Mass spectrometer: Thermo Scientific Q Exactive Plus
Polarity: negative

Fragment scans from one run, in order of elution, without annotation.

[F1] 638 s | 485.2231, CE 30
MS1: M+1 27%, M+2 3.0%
53.9135	3
53.9158	4
56.9807	2
67.9606	17
68.9095	2
96.9601	33
120.0128	13
331.1924	11
485.2250	100

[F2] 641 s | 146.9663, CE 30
61.9885	100
87.9253	6
102.9491	14
123.9463	3

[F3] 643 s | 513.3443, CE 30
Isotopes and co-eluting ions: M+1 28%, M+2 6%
56.0231	9
67.9108	78
79.9576	12
124.0078	17
428.1876	14
444.4304	9
467.3376	75
501.3477	10
513.3480	100

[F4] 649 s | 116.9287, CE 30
58.4494	100
60.1650	88
62.1998	85
79.7159	80

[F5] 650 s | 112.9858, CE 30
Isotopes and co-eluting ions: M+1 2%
58.0535	25
68.0669	100
68.0708	91
72.2114	29
97.4424	72
104.6804	30

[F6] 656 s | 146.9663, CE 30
61.9884	100
87.9253	6
102.9488	15
123.9465	5

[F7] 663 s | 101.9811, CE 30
61.6432	100
69.0629	96
70.6318	86
77.8027	94

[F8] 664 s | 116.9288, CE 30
51.4444	100
72.7063	91
77.3650	100

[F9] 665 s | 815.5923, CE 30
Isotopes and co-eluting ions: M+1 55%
407.2808	100
408.2841	15

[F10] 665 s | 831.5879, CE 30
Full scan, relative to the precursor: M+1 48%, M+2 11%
407.2807	83
408.2841	11
423.2755	100
424.2796	15
831.5872	8

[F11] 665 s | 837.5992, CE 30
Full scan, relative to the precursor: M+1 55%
68.9680	2
93.0648	6
363.2917	3
407.2805	80
408.2841	17
427.2458	2
429.2625	2
447.2750	3
837.5989	100

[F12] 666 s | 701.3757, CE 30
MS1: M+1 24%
59.0138	4
71.0138	4
77.9298	3
77.9338	3
89.0243	4
101.0244	3
313.9000	3
389.2707	4
569.3359	4
701.3760	100

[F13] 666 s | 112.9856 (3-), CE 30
50.5695	21
50.5718	19
56.6663	19
66.9870	19
67.9197	18
68.1431	100
68.1471	42
92.6742	19
97.4377	57
97.4435	39
190.7449	22
218.0956	23

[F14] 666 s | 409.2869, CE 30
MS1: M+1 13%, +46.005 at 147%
69.0347	1
327.2611	1
329.2766	1
345.2715	2
347.2869	1
365.2977	1
373.2658	1
409.2867	100

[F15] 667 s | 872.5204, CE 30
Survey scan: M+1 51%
70.0753	7
118.8812	7
183.1581	8
248.7938	8
253.1351	13
348.1729	18
376.2054	14
407.2827	18
420.1945	43
464.1824	100
465.1852	23
465.2431	13
465.3195	15
772.6871	9

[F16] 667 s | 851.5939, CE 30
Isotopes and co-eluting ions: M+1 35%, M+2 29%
77.0491	6
88.9396	6
223.0878	11
271.1282	6
407.2805	33
443.2567	100
444.2603	15

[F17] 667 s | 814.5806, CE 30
407.2805	100

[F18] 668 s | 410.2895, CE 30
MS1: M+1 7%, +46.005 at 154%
344.2673	1
346.2737	2
348.2897	1
364.2893	1
366.3005	1
410.2894	100

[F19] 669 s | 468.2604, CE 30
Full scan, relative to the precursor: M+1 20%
61.9885	100
78.9591	9
96.9602	76
154.8716	5
240.2539	5
361.3584	5
423.2762	37

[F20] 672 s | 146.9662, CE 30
61.9885	100
87.9254	3
102.9492	7

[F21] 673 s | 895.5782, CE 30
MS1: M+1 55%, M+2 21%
96.9602	11
228.7691	2
391.7995	2
487.1655	3
487.2375	100
488.2406	20
557.4987	2
772.3127	3

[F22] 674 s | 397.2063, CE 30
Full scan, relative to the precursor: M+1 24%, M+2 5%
68.0033	4
96.9602	56
397.2062	100

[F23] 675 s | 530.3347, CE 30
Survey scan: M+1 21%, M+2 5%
61.9885	100
67.8859	18
225.2323	2
257.0236	2
423.6868	2

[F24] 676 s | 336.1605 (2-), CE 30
59.0141	2
68.4012	9
75.0089	13
85.0294	8
96.9603	24
97.4403	6
102.9490	3
112.0166	5
113.0244	5
311.1339	2
336.1606	100
497.2925	12
498.2978	3
671.7686	3

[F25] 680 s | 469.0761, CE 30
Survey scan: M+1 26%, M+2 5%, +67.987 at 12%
96.9601	13
121.0296	100
181.0660	8
225.0569	10
313.0724	55
314.0751	4
353.0656	3
357.0626	13
379.0444	7
401.0881	100
401.1429	3
402.0922	9
423.2753	11
469.0779	12

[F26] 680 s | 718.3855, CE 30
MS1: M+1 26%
232.7752	7
462.6692	8
588.9971	7
622.7650	7
640.6097	6
718.3831	100

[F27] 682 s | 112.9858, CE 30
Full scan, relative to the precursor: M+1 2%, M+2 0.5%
58.3234	28
62.7868	37
64.0366	29
68.1232	81
68.1264	100
68.1295	49
68.1342	34
71.9932	36
72.4932	31
75.9947	38
77.7374	33
77.7421	31
97.4412	68

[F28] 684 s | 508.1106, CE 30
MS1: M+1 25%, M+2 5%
61.9884	100
353.0634	2

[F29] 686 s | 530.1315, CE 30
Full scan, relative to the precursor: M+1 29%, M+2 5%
61.9885	12
84.0092	100
96.9602	13
163.1851	8
205.9445	7
279.7654	9

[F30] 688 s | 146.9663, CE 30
61.9884	100
87.9254	6
102.9489	19
123.9467	3

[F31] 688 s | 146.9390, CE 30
61.9885	100
87.9249	6
102.9489	17
123.9467	5

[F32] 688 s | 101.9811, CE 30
97.1483	82
97.4389	100
99.5578	89

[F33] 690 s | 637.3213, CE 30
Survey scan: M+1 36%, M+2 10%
59.0139	4
71.0139	4
89.0245	4
389.2694	8
411.2517	27
412.2575	4
429.2626	49
430.2670	7
455.2427	5
569.3342	30
570.3346	5
591.3159	100
592.3211	15
637.3221	59

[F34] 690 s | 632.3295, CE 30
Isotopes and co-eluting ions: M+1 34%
61.9885	100
569.3326	2

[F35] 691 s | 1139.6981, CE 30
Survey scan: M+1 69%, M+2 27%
389.2700	5
569.3337	100
570.3372	10

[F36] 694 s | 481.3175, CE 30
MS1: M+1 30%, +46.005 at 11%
61.9884	2
71.0138	4
73.0296	5
75.9118	2
85.0295	2
87.0085	2
89.0244	4
96.9600	6
273.0362	2
359.2603	4
363.2545	3
377.2744	5
463.3061	6
481.3222	100

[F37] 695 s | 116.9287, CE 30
51.3173	91
53.2820	87
55.6790	87
57.5437	77
60.5916	80
62.1014	93
64.4882	90
64.9226	82
70.6396	89
72.6511	95
82.1697	85
82.4545	79
107.1080	96
112.4113	100

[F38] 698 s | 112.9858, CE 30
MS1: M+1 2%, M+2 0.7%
51.3103	78
85.6742	88
101.4857	100

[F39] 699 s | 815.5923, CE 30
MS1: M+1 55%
67.9542	3
407.2804	100
408.2840	14
815.5855	4

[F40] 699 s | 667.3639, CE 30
67.9156	8
67.9195	28
73.9360	5
128.0354	59
148.0438	38
215.0868	6
241.0665	8
259.0759	17
344.2361	5
407.2802	7
518.3143	8
592.9564	6
649.3482	10
667.3633	100

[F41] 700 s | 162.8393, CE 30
52.4916	3
67.7835	13
67.7877	13
83.6328	3
97.4363	7
97.4427	7
162.8393	100

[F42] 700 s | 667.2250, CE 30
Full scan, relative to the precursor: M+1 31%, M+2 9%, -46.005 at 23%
121.0298	50
128.0351	100
133.0650	32
148.0443	51
297.2951	33
320.7995	33
341.8022	35
568.8700	39
647.0861	34

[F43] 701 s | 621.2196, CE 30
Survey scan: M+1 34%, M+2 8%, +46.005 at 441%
59.0136	3
121.0295	100
122.0327	4
124.0768	7
136.0769	4
255.1514	8
259.1456	7
287.1411	9
313.0729	5
321.1458	16
559.2947	12
577.2977	3
603.2852	3
621.2161	53

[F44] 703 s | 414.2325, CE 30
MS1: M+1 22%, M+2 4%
52.9088	7
120.0134	10
204.1404	8
240.1598	45
241.8109	8
257.8537	8
267.7227	7
286.9899	7
293.2136	41
309.1895	36
327.2020	18
336.2558	27
414.2329	100

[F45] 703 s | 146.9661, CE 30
58.9589	4
61.9884	100
67.8797	10
87.9253	12
90.9336	2
102.9488	26
123.9465	5

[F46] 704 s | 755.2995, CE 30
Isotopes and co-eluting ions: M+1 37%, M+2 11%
236.1428	81
313.0993	100
631.4472	97

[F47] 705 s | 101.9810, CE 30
51.8202	14
63.2977	16
66.3054	12
79.0776	14
97.4398	100

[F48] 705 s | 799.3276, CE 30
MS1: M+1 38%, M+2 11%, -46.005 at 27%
62.0236	37
65.9321	45
94.0438	35
103.0527	44
121.0297	100
208.9090	43
254.1035	44
418.8318	46
635.4897	46
764.2145	47

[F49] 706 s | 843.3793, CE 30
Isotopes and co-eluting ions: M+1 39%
67.8875	15
67.8915	47
70.9698	6
121.0293	10
278.1395	8
405.2655	99
406.2686	100
407.2752	13

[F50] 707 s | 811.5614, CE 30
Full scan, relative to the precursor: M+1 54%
405.2648	100
406.2681	16

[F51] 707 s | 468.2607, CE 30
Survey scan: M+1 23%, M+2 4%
61.9885	100
96.9601	4

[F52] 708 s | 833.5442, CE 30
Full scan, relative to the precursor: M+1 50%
107.8553	6
115.0454	6
164.8661	5
198.0089	6
211.9189	5
221.2060	5
405.2654	81
406.2696	11
427.2114	11
585.7604	6
833.5450	100

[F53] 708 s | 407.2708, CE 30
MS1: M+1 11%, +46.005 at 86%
290.2220	1
291.2239	1
343.2612	1
345.2709	2
363.2846	1
381.2928	1
389.2662	1
407.2734	100

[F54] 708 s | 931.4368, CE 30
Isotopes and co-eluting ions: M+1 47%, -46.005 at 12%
163.9049	83
657.5015	92
657.6112	100

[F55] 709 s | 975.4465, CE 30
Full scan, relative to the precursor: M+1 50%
67.9082	100
86.0926	11
91.8620	11
107.8440	10
139.1701	13
293.3288	12
315.8484	14
772.1432	14
772.5497	17
802.3437	14

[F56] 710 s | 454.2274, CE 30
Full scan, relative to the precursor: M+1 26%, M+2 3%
70.8784	1
79.9571	2
106.9807	2
124.0078	2
128.8480	1
158.0694	1
290.1431	27
334.7423	2
408.2813	19
426.2944	3
454.2271	100

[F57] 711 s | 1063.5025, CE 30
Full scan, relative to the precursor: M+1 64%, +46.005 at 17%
118.0022	78
216.1604	75
224.8259	77
595.2665	100
706.5558	94
785.3096	87
1035.1650	100

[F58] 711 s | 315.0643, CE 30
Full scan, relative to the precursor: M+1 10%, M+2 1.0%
69.0619	10
74.0249	11
131.0303	14
147.0253	7
151.0365	60
167.0327	6
171.0421	8
175.0200	53
195.0262	100
215.0327	99
235.0390	81
255.0450	48
275.0513	61
315.0638	12

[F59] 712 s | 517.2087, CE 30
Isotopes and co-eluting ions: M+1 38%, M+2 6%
105.0586	28
191.9921	28
211.9780	30
276.9109	32
517.2066	100

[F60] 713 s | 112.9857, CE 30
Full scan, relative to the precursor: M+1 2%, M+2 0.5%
50.4970	85
62.8204	100
67.2855	84
82.4801	90
95.3849	100
